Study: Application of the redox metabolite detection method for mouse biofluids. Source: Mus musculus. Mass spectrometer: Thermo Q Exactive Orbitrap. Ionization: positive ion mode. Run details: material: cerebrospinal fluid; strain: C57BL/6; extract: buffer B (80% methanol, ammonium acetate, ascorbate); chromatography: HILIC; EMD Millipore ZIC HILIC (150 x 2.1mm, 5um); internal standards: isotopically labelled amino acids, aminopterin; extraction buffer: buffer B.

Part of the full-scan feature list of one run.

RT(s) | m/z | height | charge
709 | 613.158 | 2.8e4 | -
709 | 101.060 | 2.3e4 | -
709 | 121.101 | 2.2e4 | -
709 | 327.252 | 2.1e4 | -
709 | 154.122 | 1.7e4 | -
709 | 362.210 | 1.7e4 | -
709 | 173.117 | 1.6e4 | -
709 | 118.050 | 1.3e4 | -
709 | 155.982 | 1.2e4 | -
709 | 221.074 | 1.1e4 | -
711 | 244.023 | 3.9e4 | -
711 | 173.154 | 2.5e4 | -
711 | 236.985 | 2.4e4 | -
711 | 251.070 | 1.9e4 | -
711 | 247.226 | 1.8e4 | -
711 | 181.122 | 1.8e4 | -
714 | 238.888 | 5.1e4 | -
714 | 260.001 | 4.7e4 | -
714 | 223.945 | 3.8e4 | -
714 | 218.974 | 3.5e4 | -
714 | 198.896 | 3.3e4 | -
714 | 284.869 | 2.9e4 | -
714 | 185.117 | 2.1e4 | -
714 | 304.860 | 2.1e4 | -
714 | 258.967 | 2.0e4 | -
714 | 223.096 | 2.0e4 | -
714 | 159.065 | 1.8e4 | -
714 | 217.940 | 1.7e4 | -
714 | 166.071 | 1.6e4 | -
714 | 187.133 | 1.6e4 | -
714 | 314.146 | 1.4e4 | -
714 | 120.089 | 1.3e4 | -
716 | 224.979 | 5.6e4 | -
716 | 240.956 | 4.7e4 | -
716 | 127.075 | 3.0e4 | -
716 | 197.154 | 2.4e4 | -
716 | 131.086 | 2.4e4 | -
716 | 121.040 | 1.9e4 | -
716 | 217.107 | 1.8e4 | -
716 | 142.086 | 1.7e4 | -
718 | 222.911 | 3.1e4 | -
718 | 183.965 | 2.3e4 | -
718 | 270.884 | 1.8e4 | -
718 | 120.044 | 1.7e4 | -
718 | 311.944 | 1.4e4 | -
720 | 294.227 | 3.1e4 | -
720 | 240.142 | 2.7e4 | -
720 | 163.112 | 1.9e4 | -
720 | 280.162 | 1.8e4 | -
720 | 166.107 | 1.7e4 | -
720 | 457.157 | 1.5e4 | -
720 | 361.365 | 1.4e4 | -
722 | 98.984 | 4.4e4 | -
722 | 576.410 | 4.1e4 | -
722 | 482.404 | 2.3e4 | -
722 | 175.112 | 2.3e4 | -
722 | 118.086 | 2.2e4 | -
722 | 252.123 | 2.2e4 | -
722 | 118.068 | 2.0e4 | -
722 | 250.891 | 2.0e4 | -
722 | 237.169 | 1.9e4 | -
722 | 372.065 | 1.9e4 | -
722 | 164.136 | 1.8e4 | -
722 | 172.097 | 1.8e4 | -
722 | 126.091 | 1.6e4 | -
722 | 195.138 | 1.5e4 | -
722 | 227.200 | 1.3e4 | -
722 | 425.362 | 1.0e4 | -
724 | 123.080 | 2.4e4 | -
724 | 115.075 | 2.0e4 | -
724 | 268.190 | 1.9e4 | -
724 | 422.867 | 1.9e4 | -
724 | 292.908 | 1.6e4 | -
724 | 187.096 | 1.6e4 | -
724 | 448.349 | 1.6e4 | -
724 | 126.066 | 1.4e4 | -
724 | 230.175 | 1.4e4 | -
724 | 317.149 | 1.1e4 | -
727 | 488.357 | 3.2e4 | -
727 | 157.134 | 3.1e4 | -
727 | 203.150 | 3.0e4 | -
727 | 138.055 | 2.5e4 | -
727 | 128.071 | 2.0e4 | -
727 | 200.201 | 1.9e4 | -
727 | 247.226 | 1.9e4 | -
727 | 218.936 | 1.8e4 | -
727 | 220.925 | 1.6e4 | -
729 | 140.959 | 3.9e4 | -
729 | 416.373 | 3.4e4 | -
729 | 322.295 | 2.2e4 | -
729 | 169.086 | 2.0e4 | -
729 | 394.352 | 2.0e4 | -
729 | 196.105 | 1.9e4 | -
729 | 157.028 | 1.9e4 | -
729 | 193.159 | 1.8e4 | -
729 | 378.901 | 1.7e4 | -
729 | 327.252 | 1.7e4 | -
729 | 127.087 | 1.7e4 | -
729 | 400.887 | 1.6e4 | -
729 | 137.096 | 1.5e4 | -
731 | 195.974 | 3.2e4 | -
731 | 125.038 | 2.7e4 | -
731 | 217.107 | 2.5e4 | -
731 | 759.219 | 2.3e4 | -
731 | 109.101 | 2.2e4 | -
731 | 225.196 | 2.1e4 | -
731 | 304.299 | 2.0e4 | -
731 | 550.217 | 1.9e4 | -
731 | 122.096 | 1.9e4 | -
731 | 140.118 | 1.8e4 | -
731 | 181.122 | 1.6e4 | -
731 | 129.091 | 1.5e4 | -
733 | 82.014 | 4.8e4 | -
733 | 229.235 | 3.2e4 | -
733 | 139.075 | 2.8e4 | -
733 | 521.380 | 2.8e4 | -
733 | 121.040 | 2.5e4 | -
733 | 359.079 | 2.5e4 | -
733 | 252.159 | 2.5e4 | -
733 | 116.053 | 2.5e4 | -
733 | 415.042 | 2.2e4 | -
733 | 336.310 | 1.9e4 | -
733 | 588.446 | 1.9e4 | -
733 | 278.268 | 1.7e4 | -
733 | 155.982 | 1.5e4 | -
733 | 154.948 | 1.5e4 | -
733 | 186.912 | 1.5e4 | -
733 | 117.102 | 1.3e4 | -
733 | 202.917 | 1.3e4 | -
733 | 539.163 | 1.1e4 | -
735 | 435.300 | 2.8e4 | -
735 | 111.092 | 2.6e4 | -
735 | 148.060 | 2.5e4 | -
735 | 185.117 | 2.4e4 | -
735 | 157.086 | 2.0e4 | -
735 | 166.071 | 1.9e4 | -
735 | 116.107 | 1.8e4 | -
735 | 170.925 | 1.4e4 | -
738 | 403.305 | 2.9e4 | -
738 | 111.117 | 1.9e4 | -
738 | 415.211 | 1.9e4 | -
738 | 476.394 | 1.9e4 | -
738 | 156.102 | 1.6e4 | -
738 | 424.363 | 1.6e4 | -
738 | 168.138 | 1.4e4 | -
738 | 173.117 | 1.4e4 | -
738 | 137.132 | 1.2e4 | -
740 | 186.149 | 3.4e4 | -
740 | 169.133 | 2.7e4 | -
740 | 438.379 | 2.7e4 | -
740 | 445.119 | 2.6e4 | -
740 | 175.112 | 2.0e4 | -
740 | 468.389 | 1.8e4 | -
740 | 158.118 | 1.8e4 | -
740 | 79.021 | 1.7e4 | -
740 | 380.337 | 1.6e4 | -
742 | 169.086 | 2.2e4 | -
742 | 111.055 | 1.9e4 | -
742 | 212.986 | 1.9e4 | -
742 | 144.102 | 1.5e4 | -
742 | 193.159 | 1.4e4 | -
744 | 172.097 | 2.0e4 | -
744 | 74.060 | 1.7e4 | -
744 | 154.086 | 1.7e4 | -
744 | 539.163 | 1.6e4 | -
744 | 198.112 | 1.4e4 | -
746 | 292.908 | 2.2e4 | -
746 | 189.148 | 1.7e4 | -
746 | 118.065 | 1.7e4 | -
746 | 400.350 | 1.5e4 | -
749 | 156.138 | 3.3e4 | -
749 | 98.984 | 3.1e4 | -
749 | 125.038 | 2.7e4 | -
749 | 280.162 | 2.3e4 | -
749 | 171.959 | 2.2e4 | -
749 | 123.080 | 2.1e4 | -
749 | 400.886 | 1.9e4 | -
749 | 191.128 | 1.9e4 | -
749 | 219.983 | 1.3e4 | -
749 | 155.982 | 1.3e4 | -
751 | 226.097 | 2.8e4 | -
751 | 116.053 | 2.4e4 | -
751 | 252.123 | 2.3e4 | -
751 | 148.060 | 2.1e4 | -
751 | 311.944 | 1.7e4 | -
751 | 128.071 | 1.7e4 | -
751 | 120.089 | 1.6e4 | -
751 | 278.269 | 1.6e4 | -
751 | 686.199 | 1.5e4 | -
753 | 492.404 | 3.1e4 | -
753 | 218.936 | 2.5e4 | -
753 | 322.295 | 2.5e4 | -
753 | 217.107 | 2.3e4 | -
753 | 173.165 | 2.2e4 | -
753 | 101.060 | 2.2e4 | -
753 | 240.142 | 2.0e4 | -
753 | 166.107 | 2.0e4 | -
753 | 164.136 | 1.9e4 | -
753 | 165.068 | 1.9e4 | -
753 | 116.002 | 1.8e4 | -
753 | 422.867 | 1.8e4 | -
753 | 298.187 | 1.7e4 | -
753 | 183.138 | 1.7e4 | -
753 | 178.903 | 1.6e4 | -
753 | 127.050 | 1.5e4 | -
753 | 177.112 | 1.3e4 | -
755 | 193.122 | 2.0e4 | -
755 | 169.097 | 1.8e4 | -
755 | 415.211 | 1.8e4 | -
755 | 170.117 | 1.7e4 | -
755 | 184.920 | 1.6e4 | -
755 | 314.146 | 1.5e4 | -
755 | 116.016 | 1.4e4 | -
757 | 98.984 | 2.9e4 | -
757 | 74.060 | 2.0e4 | -
757 | 237.169 | 1.7e4 | -
757 | 304.299 | 1.6e4 | -
760 | 557.245 | 2.7e4 | -
760 | 251.046 | 2.4e4 | -
760 | 118.086 | 2.0e4 | -
760 | 200.201 | 1.9e4 | -
760 | 261.120 | 1.8e4 | -
762 | 125.038 | 3.4e4 | -
762 | 142.086 | 2.3e4 | -
762 | 318.900 | 1.6e4 | -
762 | 374.856 | 1.6e4 | -
762 | 550.217 | 1.5e4 | -
762 | 202.917 | 1.1e4 | -
764 | 166.064 | 2.8e4 | -
764 | 186.185 | 2.4e4 | -
764 | 90.091 | 2.1e4 | -
764 | 122.096 | 2.1e4 | -
764 | 227.200 | 1.6e4 | -
764 | 234.149 | 1.5e4 | -
764 | 173.117 | 1.3e4 | -
764 | 188.941 | 1.3e4 | -
766 | 164.128 | 3.7e4 | -
766 | 664.461 | 3.0e4 | -
766 | 438.378 | 2.9e4 | -
766 | 211.169 | 2.5e4 | -
766 | 344.891 | 2.4e4 | -
766 | 172.097 | 2.2e4 | -
766 | 188.129 | 2.1e4 | -
766 | 166.107 | 1.9e4 | -
766 | 309.226 | 1.1e4 | -
768 | 204.087 | 3.7e4 | -
768 | 98.984 | 3.4e4 | -
768 | 256.263 | 2.8e4 | -
768 | 186.149 | 2.7e4 | -
768 | 482.404 | 2.5e4 | -
768 | 488.357 | 2.3e4 | -
768 | 252.159 | 2.3e4 | -
768 | 312.167 | 2.3e4 | -
768 | 212.986 | 2.3e4 | -
768 | 409.183 | 2.1e4 | -
768 | 178.123 | 2.0e4 | -
768 | 686.199 | 1.9e4 | -
768 | 132.102 | 1.8e4 | -
768 | 168.138 | 1.8e4 | -
768 | 225.196 | 1.8e4 | -
768 | 476.394 | 1.8e4 | -
768 | 305.268 | 1.6e4 | -
768 | 142.938 | 1.6e4 | -
768 | 261.946 | 1.6e4 | -
768 | 250.891 | 1.5e4 | -
768 | 126.066 | 1.4e4 | -
768 | 127.050 | 1.3e4 | -
768 | 99.055 | 1.3e4 | -
770 | 226.936 | 5.2e4 | -
770 | 236.897 | 4.5e4 | -
770 | 157.134 | 2.5e4 | -
770 | 101.060 | 2.3e4 | -
770 | 127.112 | 2.3e4 | -
770 | 182.024 | 2.0e4 | -
770 | 570.456 | 1.9e4 | -
770 | 244.190 | 1.5e4 | -
770 | 256.983 | 1.4e4 | -
773 | 116.002 | 2.1e4 | -
773 | 196.105 | 1.9e4 | -
775 | 116.071 | 4.6e4 | -
775 | 133.097 | 2.8e4 | -
775 | 193.122 | 2.6e4 | -
775 | 120.024 | 2.3e4 | -
775 | 115.075 | 2.0e4 | -
775 | 247.226 | 2.0e4 | -
775 | 122.096 | 2.0e4 | -
775 | 448.349 | 1.6e4 | -
775 | 117.102 | 1.4e4 | -
777 | 74.060 | 2.3e4 | -
777 | 157.086 | 2.1e4 | -
777 | 79.021 | 2.0e4 | -
777 | 155.982 | 1.7e4 | -
777 | 422.866 | 1.7e4 | -
777 | 212.164 | 1.6e4 | -
777 | 166.097 | 1.6e4 | -
777 | 278.268 | 1.5e4 | -
779 | 322.909 | 3.5e4 | -
779 | 159.065 | 1.8e4 | -
779 | 318.900 | 1.7e4 | -
779 | 140.971 | 1.6e4 | -
779 | 218.936 | 1.5e4 | -
781 | 304.936 | 2.6e4 | -
781 | 185.117 | 2.1e4 | -
781 | 218.949 | 1.8e4 | -
781 | 343.895 | 1.2e4 | -
784 | 218.895 | 3.4e4 | -
784 | 213.185 | 1.9e4 | -
784 | 142.086 | 1.7e4 | -
784 | 414.849 | 1.6e4 | -
784 | 118.050 | 1.6e4 | -
784 | 183.138 | 1.6e4 | -
784 | 211.952 | 1.5e4 | -
784 | 302.868 | 1.4e4 | -
784 | 187.097 | 1.3e4 | -
786 | 403.305 | 2.9e4 | -
786 | 226.097 | 2.6e4 | -
786 | 221.017 | 2.2e4 | -
786 | 148.025 | 2.1e4 | -
786 | 396.915 | 1.9e4 | -
786 | 378.900 | 1.7e4 | -
786 | 164.136 | 1.7e4 | -
786 | 136.076 | 1.4e4 | -
786 | 308.279 | 1.3e4 | -
788 | 223.063 | 2.8e4 | -
788 | 374.857 | 2.7e4 | -
788 | 278.902 | 2.3e4 | -
788 | 129.091 | 2.3e4 | -
788 | 698.253 | 1.7e4 | -
788 | 142.939 | 1.5e4 | -
790 | 188.941 | 2.5e4 | -
790 | 155.118 | 2.3e4 | -
790 | 157.028 | 2.1e4 | -
790 | 366.874 | 1.6e4 | -
790 | 170.925 | 1.6e4 | -
790 | 196.133 | 1.6e4 | -
792 | 274.910 | 4.8e4 | -
792 | 100.024 | 3.4e4 | -
792 | 197.008 | 3.3e4 | -
792 | 148.060 | 2.3e4 | -
792 | 128.071 | 2.1e4 | -
792 | 172.141 | 2.0e4 | -
792 | 178.123 | 1.6e4 | -
792 | 332.005 | 1.5e4 | -
792 | 163.112 | 1.5e4 | -
795 | 137.984 | 4.9e4 | -
795 | 576.410 | 3.4e4 | -
795 | 204.087 | 2.5e4 | -
795 | 526.431 | 2.4e4 | -
795 | 438.378 | 2.2e4 | -
795 | 251.046 | 2.1e4 | -
795 | 292.908 | 2.1e4 | -
795 | 539.163 | 2.1e4 | -
795 | 217.107 | 1.9e4 | -
795 | 278.268 | 1.8e4 | -
795 | 435.300 | 1.7e4 | -
795 | 261.121 | 1.6e4 | -
795 | 448.290 | 1.5e4 | -
795 | 166.107 | 1.5e4 | -
795 | 293.174 | 1.4e4 | -
795 | 238.180 | 1.3e4 | -
795 | 139.086 | 1.1e4 | -
797 | 139.050 | 4.3e4 | -
797 | 294.227 | 2.8e4 | -
797 | 109.101 | 2.7e4 | -
797 | 415.211 | 2.3e4 | -
797 | 368.424 | 2.1e4 | -
797 | 166.064 | 2.1e4 | -
797 | 111.055 | 1.9e4 | -
797 | 438.841 | 1.9e4 | -
797 | 140.118 | 1.9e4 | -
797 | 225.196 | 1.7e4 | -
797 | 137.096 | 1.3e4 | -
797 | 444.331 | 1.3e4 | -
797 | 156.077 | 1.2e4 | -
799 | 308.885 | 4.4e4 | -
799 | 127.075 | 3.3e4 | -
799 | 260.912 | 2.8e4 | -
799 | 360.362 | 2.6e4 | -
799 | 229.235 | 2.5e4 | -
799 | 211.952 | 2.2e4 | -
799 | 550.217 | 2.0e4 | -
799 | 177.112 | 1.9e4 | -
799 | 187.945 | 1.5e4 | -
801 | 123.080 | 2.6e4 | -
801 | 405.299 | 2.2e4 | -
801 | 166.046 | 2.0e4 | -
801 | 664.462 | 2.0e4 | -
801 | 157.086 | 1.7e4 | -
801 | 318.900 | 1.6e4 | -
801 | 195.138 | 1.6e4 | -
803 | 244.932 | 4.3e4 | -
803 | 266.914 | 3.0e4 | -
803 | 445.119 | 2.6e4 | -
803 | 438.378 | 2.2e4 | -
803 | 158.118 | 2.0e4 | -
803 | 317.149 | 2.0e4 | -
803 | 415.042 | 1.9e4 | -
803 | 168.138 | 1.6e4 | -
803 | 223.096 | 1.5e4 | -
803 | 164.136 | 1.4e4 | -
